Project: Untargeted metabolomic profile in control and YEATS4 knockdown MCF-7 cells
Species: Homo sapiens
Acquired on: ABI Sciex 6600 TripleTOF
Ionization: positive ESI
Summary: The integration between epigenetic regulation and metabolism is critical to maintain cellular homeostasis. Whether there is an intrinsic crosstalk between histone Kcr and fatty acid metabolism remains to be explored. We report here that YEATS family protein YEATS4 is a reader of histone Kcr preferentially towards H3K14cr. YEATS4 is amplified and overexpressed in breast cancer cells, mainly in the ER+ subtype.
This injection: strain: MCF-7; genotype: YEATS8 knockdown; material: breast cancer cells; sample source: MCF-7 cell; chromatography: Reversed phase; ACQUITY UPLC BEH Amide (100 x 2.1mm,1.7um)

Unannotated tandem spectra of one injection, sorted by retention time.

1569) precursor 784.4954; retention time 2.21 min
+++ (above 25% of base peak): m/z 184.0784
++ (5-25%): m/z 262.0537, 704.5485, 726.5361, 782.5997
+ (below 5%): m/z 104.1060, 125.0026, 185.0846, 723.5428, 725.4948

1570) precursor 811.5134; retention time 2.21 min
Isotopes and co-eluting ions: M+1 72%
+++ (above 25% of base peak): m/z 184.0822, 726.5323, 784.6179, 811.5229
++ (5-25%): m/z 186.0840, 262.0651, 263.0580, 667.4522, 670.5056, 753.5376

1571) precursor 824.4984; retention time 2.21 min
+++ (above 25% of base peak): m/z 184.0784, 463.0126, 648.7307, 726.5626, 765.4938, 806.6100, 811.5429
++ (5-25%): m/z 43.9598, 108.8668, 113.8825

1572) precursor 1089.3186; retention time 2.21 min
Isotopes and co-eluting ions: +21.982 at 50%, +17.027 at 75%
+++ (above 25% of base peak): m/z 59.9246, 81.0523, 182.9875, 184.0803, 252.1682, 254.2681, 356.8096, 726.5436, 824.5905, 921.7916

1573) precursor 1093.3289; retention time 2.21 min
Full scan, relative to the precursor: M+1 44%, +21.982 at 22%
+++ (above 25% of base peak): m/z 214.1359, 237.0132, 256.1990, 700.5255, 726.5361, 727.5479, 754.5718, 1089.3309, 1089.6232, 1089.8134

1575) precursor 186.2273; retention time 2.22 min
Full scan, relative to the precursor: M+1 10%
+++ (above 25% of base peak): m/z 43.0560, 57.0720, 131.0657, 144.1096, 186.2297
++ (5-25%): m/z 41.0422, 70.0686, 71.0864, 81.9468, 97.0445

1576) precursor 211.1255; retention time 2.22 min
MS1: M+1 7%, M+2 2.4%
+++ (above 25% of base peak): m/z 81.0473, 122.0754, 165.1162
++ (5-25%): m/z 123.0821, 139.1028
+ (below 5%): m/z 59.0617, 107.0634, 124.0930, 149.0849, 169.0747

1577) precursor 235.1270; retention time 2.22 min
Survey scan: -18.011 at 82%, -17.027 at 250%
+++ (above 25% of base peak): m/z 110.0755, 235.1238
++ (5-25%): m/z 70.0686, 81.0460, 82.0550, 122.0754, 136.0647, 149.0746, 156.0769, 162.1035

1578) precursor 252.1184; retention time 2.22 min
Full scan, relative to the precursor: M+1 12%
+++ (above 25% of base peak): m/z 136.0663
+ (below 5%): m/z 99.0470, 117.0583

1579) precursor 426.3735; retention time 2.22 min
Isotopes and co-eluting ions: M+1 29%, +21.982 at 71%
+++ (above 25% of base peak): m/z 85.0311, 136.0680
++ (5-25%): m/z 60.0813
+ (below 5%): m/z 94.0431, 101.0600, 117.0629, 119.0418, 144.1096, 259.0231, 367.2945

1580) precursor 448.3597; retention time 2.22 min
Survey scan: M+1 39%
+++ (above 25% of base peak): m/z 60.0835, 85.0350, 426.3783, 448.3551
++ (5-25%): m/z 69.0361, 81.0700, 93.0739, 109.0986, 121.1100, 135.1221

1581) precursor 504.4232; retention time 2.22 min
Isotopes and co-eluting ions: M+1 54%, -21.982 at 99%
+++ (above 25% of base peak): m/z 60.0813, 67.0537, 79.0531, 81.0738, 85.0311, 88.9222, 95.0872, 107.0896, 332.3126, 448.3551

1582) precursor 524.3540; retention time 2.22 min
+++ (above 25% of base peak): m/z 184.0803
++ (5-25%): m/z 47.0008, 60.0835, 75.0406, 76.0226, 85.0363, 86.0906, 218.9440, 383.3243, 504.4308

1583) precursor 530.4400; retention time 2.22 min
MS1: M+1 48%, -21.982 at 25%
+++ (above 25% of base peak): m/z 530.4349
++ (5-25%): m/z 59.0304, 60.0780, 69.0583, 85.0311, 93.0725, 95.0831, 105.0747, 389.3017, 524.3318

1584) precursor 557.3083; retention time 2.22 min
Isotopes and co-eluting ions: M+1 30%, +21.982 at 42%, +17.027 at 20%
+++ (above 25% of base peak): m/z 385.2859
++ (5-25%): m/z 98.9868, 105.0718, 121.1022, 131.0882, 135.1237, 143.9696, 155.0200, 171.1202, 530.4349

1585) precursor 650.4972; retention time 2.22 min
+++ (above 25% of base peak): m/z 184.0803
++ (5-25%): m/z 650.5002
+ (below 5%): m/z 385.2942

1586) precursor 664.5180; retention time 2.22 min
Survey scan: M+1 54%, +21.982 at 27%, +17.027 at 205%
+++ (above 25% of base peak): m/z 184.0822
++ (5-25%): m/z 664.5109
+ (below 5%): m/z 125.0026, 521.4846, 523.4858, 552.3658, 601.8760, 608.4135, 650.4966

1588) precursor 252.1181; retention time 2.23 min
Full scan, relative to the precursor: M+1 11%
+++ (above 25% of base peak): m/z 136.0663
+ (below 5%): m/z 99.0455, 119.0387

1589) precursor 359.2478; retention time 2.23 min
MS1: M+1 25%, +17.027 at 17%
+++ (above 25% of base peak): m/z 136.0663
++ (5-25%): m/z 117.0598, 119.0371, 238.2241, 269.1214, 296.2199
+ (below 5%): m/z 71.0484, 73.0333, 86.0984, 97.0113

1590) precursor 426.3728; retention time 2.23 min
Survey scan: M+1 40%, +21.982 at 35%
+++ (above 25% of base peak): m/z 85.0285, 426.3723
++ (5-25%): m/z 60.0813, 144.1062, 265.2644, 283.2078, 311.2351, 367.2997
+ (below 5%): m/z 71.0887, 88.0563

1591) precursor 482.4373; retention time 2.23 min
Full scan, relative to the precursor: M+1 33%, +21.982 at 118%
+++ (above 25% of base peak): m/z 85.0324, 426.3723, 482.4359
++ (5-25%): m/z 60.0846, 72.0732, 81.0713, 84.1186, 269.1836, 310.3209, 423.3684

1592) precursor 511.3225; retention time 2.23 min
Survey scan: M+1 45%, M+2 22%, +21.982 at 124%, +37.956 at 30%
+++ (above 25% of base peak): m/z 339.3019, 482.4420
++ (5-25%): m/z 85.0311, 173.0226
+ (below 5%): m/z 57.0709, 67.0595, 69.0734, 81.0688, 86.0332, 93.0698

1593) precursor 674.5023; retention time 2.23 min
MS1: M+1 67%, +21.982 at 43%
+++ (above 25% of base peak): m/z 184.0764, 533.4719, 674.5034
++ (5-25%): m/z 339.3148, 511.4781
+ (below 5%): m/z 134.1339, 139.9394, 184.9431, 216.2634, 220.1454

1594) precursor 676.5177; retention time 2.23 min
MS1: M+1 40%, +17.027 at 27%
+++ (above 25% of base peak): m/z 184.0802, 676.5233
+ (below 5%): m/z 535.4993

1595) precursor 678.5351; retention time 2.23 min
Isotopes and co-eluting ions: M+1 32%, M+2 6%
+++ (above 25% of base peak): m/z 184.0802, 678.5352

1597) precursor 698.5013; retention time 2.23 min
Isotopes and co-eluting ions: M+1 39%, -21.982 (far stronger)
+++ (above 25% of base peak): m/z 547.4946, 698.5070
++ (5-25%): m/z 639.4323
+ (below 5%): m/z 184.0802, 515.4141, 688.5181

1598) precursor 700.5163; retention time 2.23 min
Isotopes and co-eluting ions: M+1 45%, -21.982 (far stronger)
+++ (above 25% of base peak): m/z 641.4418, 700.5216
++ (5-25%): m/z 146.9851, 517.4453
+ (below 5%): m/z 86.0971, 184.0783, 211.2112, 221.0910, 495.4626, 698.4996

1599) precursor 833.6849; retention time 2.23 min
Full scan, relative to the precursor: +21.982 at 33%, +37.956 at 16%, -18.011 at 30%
+++ (above 25% of base peak): m/z 184.0802, 641.4311, 700.5291, 833.6954
++ (5-25%): m/z 495.4626, 517.4453
+ (below 5%): m/z 144.9882, 146.9902, 185.0769, 246.2359

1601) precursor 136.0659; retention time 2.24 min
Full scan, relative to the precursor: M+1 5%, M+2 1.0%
+++ (above 25% of base peak): m/z 119.0402, 136.0647
++ (5-25%): m/z 67.0296, 92.0260, 94.0431
+ (below 5%): m/z 65.0164, 91.0566, 109.0575

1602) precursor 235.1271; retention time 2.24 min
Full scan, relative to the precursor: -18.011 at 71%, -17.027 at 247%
+++ (above 25% of base peak): m/z 70.0651, 110.0725, 235.1302
++ (5-25%): m/z 82.0537, 83.0624, 119.0433, 136.0680, 162.1124, 207.1339, 217.1178

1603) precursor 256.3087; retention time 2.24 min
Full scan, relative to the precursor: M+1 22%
+++ (above 25% of base peak): m/z 256.3092
++ (5-25%): m/z 43.0569, 45.0351, 55.0549, 60.0846, 83.0881, 95.0858, 109.1059, 175.1569, 235.1281

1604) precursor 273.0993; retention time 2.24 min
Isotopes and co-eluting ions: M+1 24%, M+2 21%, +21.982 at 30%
+++ (above 25% of base peak): m/z 120.0852
++ (5-25%): m/z 103.0532, 126.0244, 256.3092
+ (below 5%): m/z 47.9128, 67.0537, 71.0508, 75.0296, 85.0998, 93.0711

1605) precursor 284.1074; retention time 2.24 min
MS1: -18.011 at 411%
+++ (above 25% of base peak): m/z 136.0663
++ (5-25%): m/z 60.0846, 69.0699, 71.0129, 120.0882, 148.0656, 182.0817, 183.0920, 210.0812, 266.2931

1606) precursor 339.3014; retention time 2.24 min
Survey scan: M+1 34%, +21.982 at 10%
+++ (above 25% of base peak): m/z 55.0549, 57.0380, 69.0711, 79.0556, 83.0881, 97.1054, 104.0586, 120.0852, 146.0665, 166.0964

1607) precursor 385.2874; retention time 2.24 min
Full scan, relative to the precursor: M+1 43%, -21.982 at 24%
+++ (above 25% of base peak): m/z 67.0549, 69.0687, 79.0556, 81.0738, 91.0593, 93.0738, 95.0899, 105.0732, 112.0556, 324.3472

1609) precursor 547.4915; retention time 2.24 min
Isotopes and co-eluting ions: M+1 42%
+++ (above 25% of base peak): m/z 428.3916, 547.4979
++ (5-25%): m/z 69.0676, 83.0893, 85.0337, 95.0858, 121.1084, 123.1195, 195.0051, 237.2317

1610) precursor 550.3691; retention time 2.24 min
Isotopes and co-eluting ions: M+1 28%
+++ (above 25% of base peak): m/z 184.0783
++ (5-25%): m/z 145.0931, 147.0584, 361.2913, 511.8755, 547.4979, 550.3625
+ (below 5%): m/z 63.9443, 68.0900, 81.0953

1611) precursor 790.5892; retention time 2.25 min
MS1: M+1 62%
+++ (above 25% of base peak): m/z 184.0764, 649.5361, 772.5945, 790.6008
++ (5-25%): m/z 67.0549, 86.0997, 115.1246, 550.3823, 550.5076, 756.6075

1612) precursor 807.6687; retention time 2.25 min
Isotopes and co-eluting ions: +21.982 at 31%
+++ (above 25% of base peak): m/z 184.0783, 807.6719
++ (5-25%): m/z 86.0984, 124.9995, 185.0922, 555.1932, 646.6382, 649.5361, 747.4352, 790.6087

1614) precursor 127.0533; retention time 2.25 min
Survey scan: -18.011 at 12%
+++ (above 25% of base peak): m/z 42.0412, 54.0346, 56.0510, 68.0274, 81.0460, 82.0180, 84.0452, 85.0518, 109.0766, 110.0268

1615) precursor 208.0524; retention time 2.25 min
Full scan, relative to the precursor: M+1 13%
+++ (above 25% of base peak): m/z 56.0500, 61.0119, 193.1511
++ (5-25%): m/z 58.9991, 68.0506, 73.0117, 86.9940, 88.0220, 178.1305, 192.1465

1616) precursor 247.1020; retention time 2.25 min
+++ (above 25% of base peak): m/z 136.0631, 146.0648, 208.1729
++ (5-25%): m/z 49.0154, 56.0521, 61.0108, 187.1130, 191.1252, 201.0547, 230.0742

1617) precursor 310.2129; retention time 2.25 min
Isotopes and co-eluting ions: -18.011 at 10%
+++ (above 25% of base peak): m/z 57.0710, 180.0734, 310.2121
++ (5-25%): m/z 97.0667, 101.0642, 114.0550, 127.0790, 128.0583, 129.0606, 134.0591

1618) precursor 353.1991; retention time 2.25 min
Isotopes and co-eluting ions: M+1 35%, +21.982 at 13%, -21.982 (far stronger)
+++ (above 25% of base peak): m/z 275.2144
++ (5-25%): m/z 55.0559, 67.0537, 79.0581, 83.0868, 97.1055, 101.0670, 118.0396, 142.0336, 310.2170

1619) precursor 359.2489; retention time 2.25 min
+++ (above 25% of base peak): m/z 238.2242, 296.2127
++ (5-25%): m/z 43.0182, 53.9159, 97.0141, 135.1156, 201.1763, 256.1091, 279.1875, 314.2249

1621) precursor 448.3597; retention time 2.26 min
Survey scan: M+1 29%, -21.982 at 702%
+++ (above 25% of base peak): m/z 85.0337, 428.3975, 448.3581
++ (5-25%): m/z 60.0802, 69.0723, 121.1022, 131.0882, 149.0300, 157.0529, 380.4543

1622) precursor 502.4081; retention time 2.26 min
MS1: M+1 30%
+++ (above 25% of base peak): m/z 502.4065
++ (5-25%): m/z 85.0285, 252.1214
+ (below 5%): m/z 60.0824, 67.0537, 93.0698, 95.0913, 109.1045, 119.0909, 133.1040

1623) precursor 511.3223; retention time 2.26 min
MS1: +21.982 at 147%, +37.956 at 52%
+++ (above 25% of base peak): m/z 339.3020, 502.4033
++ (5-25%): m/z 85.0259, 95.0899, 107.0896, 109.1059, 155.0095, 165.1704, 184.0765, 475.2981

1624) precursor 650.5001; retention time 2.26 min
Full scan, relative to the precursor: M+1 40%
+++ (above 25% of base peak): m/z 184.0784
+ (below 5%): m/z 339.2994

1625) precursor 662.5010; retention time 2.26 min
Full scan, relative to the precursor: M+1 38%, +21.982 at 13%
+++ (above 25% of base peak): m/z 521.4814
++ (5-25%): m/z 184.0803, 650.5109
+ (below 5%): m/z 237.2231, 254.2592, 510.7126

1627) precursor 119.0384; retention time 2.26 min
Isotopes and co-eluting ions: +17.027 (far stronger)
+++ (above 25% of base peak): m/z 41.0431, 42.0403, 42.9869, 46.9613, 54.0356, 59.0520, 60.0454, 62.9302, 72.0864, 78.0144

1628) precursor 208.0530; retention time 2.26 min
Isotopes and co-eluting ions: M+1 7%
+++ (above 25% of base peak): m/z 56.0500, 61.0119, 193.1589
++ (5-25%): m/z 59.0509, 76.0238, 82.0664, 86.9927, 104.9998, 114.0400, 192.1485

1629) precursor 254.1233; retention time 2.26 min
+++ (above 25% of base peak): m/z 136.0647, 137.0665
++ (5-25%): m/z 105.0027, 118.0640, 138.0737, 148.0742, 192.1427, 208.1810
+ (below 5%): m/z 45.0341, 56.9627

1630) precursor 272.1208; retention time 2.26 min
+++ (above 25% of base peak): m/z 71.0864, 75.0272, 93.0725, 120.0513, 136.0647, 168.0146
++ (5-25%): m/z 41.9119, 81.0878, 85.0648, 88.0590

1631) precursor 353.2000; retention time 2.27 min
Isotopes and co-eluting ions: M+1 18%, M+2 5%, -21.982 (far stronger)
+++ (above 25% of base peak): m/z 275.2238
++ (5-25%): m/z 83.0868, 173.1410
+ (below 5%): m/z 57.0391, 71.0627, 71.9385, 132.0506, 144.0877, 162.1375, 213.1909

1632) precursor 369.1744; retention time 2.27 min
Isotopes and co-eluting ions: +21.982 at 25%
+++ (above 25% of base peak): m/z 71.0852, 75.0211, 128.9090, 136.0647, 197.0811, 206.0271, 212.2501, 275.2238, 279.1875, 289.7037

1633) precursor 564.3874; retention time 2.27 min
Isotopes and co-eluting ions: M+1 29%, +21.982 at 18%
+++ (above 25% of base peak): m/z 184.0784
++ (5-25%): m/z 52.9932, 77.9064, 104.1103, 113.0711, 133.0683, 242.2299, 346.9241, 391.9599, 564.3906

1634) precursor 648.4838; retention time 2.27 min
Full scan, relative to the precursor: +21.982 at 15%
+++ (above 25% of base peak): m/z 184.0803
++ (5-25%): m/z 86.0945, 564.3939
+ (below 5%): m/z 71.0520, 104.0945, 173.0874, 191.0999, 196.1943, 206.9945, 323.1335

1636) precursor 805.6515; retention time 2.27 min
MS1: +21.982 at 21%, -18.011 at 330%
+++ (above 25% of base peak): m/z 184.0784, 805.6404
++ (5-25%): m/z 784.6140, 787.6599, 802.5878
+ (below 5%): m/z 164.8455, 185.0808, 243.7788, 314.9478, 360.6746

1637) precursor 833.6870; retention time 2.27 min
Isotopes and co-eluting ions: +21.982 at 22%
+++ (above 25% of base peak): m/z 184.0784, 833.6876
++ (5-25%): m/z 543.4576, 629.5312, 805.6365, 815.6317
+ (below 5%): m/z 86.0984, 171.0577, 203.2026, 214.1153
